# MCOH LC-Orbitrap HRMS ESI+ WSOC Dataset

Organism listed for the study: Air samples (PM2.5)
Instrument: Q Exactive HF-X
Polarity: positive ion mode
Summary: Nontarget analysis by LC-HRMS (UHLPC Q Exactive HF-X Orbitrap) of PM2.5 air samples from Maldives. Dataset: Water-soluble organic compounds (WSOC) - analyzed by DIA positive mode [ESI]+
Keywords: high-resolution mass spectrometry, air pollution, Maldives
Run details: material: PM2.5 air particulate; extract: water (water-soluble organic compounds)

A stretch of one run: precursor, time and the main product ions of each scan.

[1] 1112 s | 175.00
55.055|0.64 63.023|0.43 65.039|0.81 83.093|0.96 100.115|0.48 121.028|0.53 135.044|0.38 138.993|0.49 149.023|1.00 163.039|0.66

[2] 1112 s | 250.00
55.055|0.45 57.070|0.69 65.039|0.50 79.059|0.41 81.077|0.43 88.082|0.55 89.066|0.47 91.059|0.66 95.090|0.45 149.023|1.00

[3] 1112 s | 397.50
57.070|0.31 59.061|0.70 69.070|0.21 89.066|1.00 114.091|0.32 133.086|0.92 177.112|0.38 195.123|0.37 239.149|0.57 283.175|0.73

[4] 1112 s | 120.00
55.055|0.40 58.029|0.30 58.065|0.40 59.049|1.00 59.073|0.29 65.039|0.35 79.059|0.24 91.059|0.24 98.988|0.26 100.079|0.63

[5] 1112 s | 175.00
55.055|0.71 62.929|0.64 63.023|0.44 65.039|0.79 83.093|0.99 100.115|0.50 121.028|0.54 138.993|0.57 149.023|1.00 163.039|0.66

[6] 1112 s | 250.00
55.055|0.47 57.070|0.85 65.039|0.46 71.086|0.47 88.082|0.91 89.066|0.48 91.059|0.66 95.090|0.44 102.094|0.53 149.023|1.00

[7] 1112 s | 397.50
57.070|0.31 59.061|0.72 69.070|0.21 89.066|1.00 114.091|0.33 133.086|0.98 177.112|0.38 195.123|0.39 239.149|0.62 283.175|0.82

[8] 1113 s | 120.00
55.055|0.40 58.029|0.36 58.065|0.42 59.049|1.00 59.073|0.32 65.039|0.36 91.059|0.26 98.988|0.30 100.079|0.77 118.086|0.25

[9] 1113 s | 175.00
55.055|0.69 62.929|0.54 65.039|0.73 83.093|1.00 100.115|0.49 121.028|0.49 135.044|0.40 138.993|0.65 149.023|0.89 163.039|0.63

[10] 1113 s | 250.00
55.055|0.47 57.070|0.88 65.039|0.43 71.086|0.42 81.077|0.40 88.082|1.00 91.059|0.62 95.090|0.40 102.094|0.58 149.023|0.92

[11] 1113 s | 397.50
57.070|0.33 59.061|0.80 69.070|0.22 89.066|1.00 114.091|0.35 133.086|0.90 177.112|0.35 195.123|0.36 239.149|0.55 283.175|0.72

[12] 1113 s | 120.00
55.055|0.41 58.029|0.33 58.065|0.45 59.049|1.00 59.073|0.32 65.039|0.38 79.059|0.24 91.059|0.27 98.988|0.27 100.079|0.70
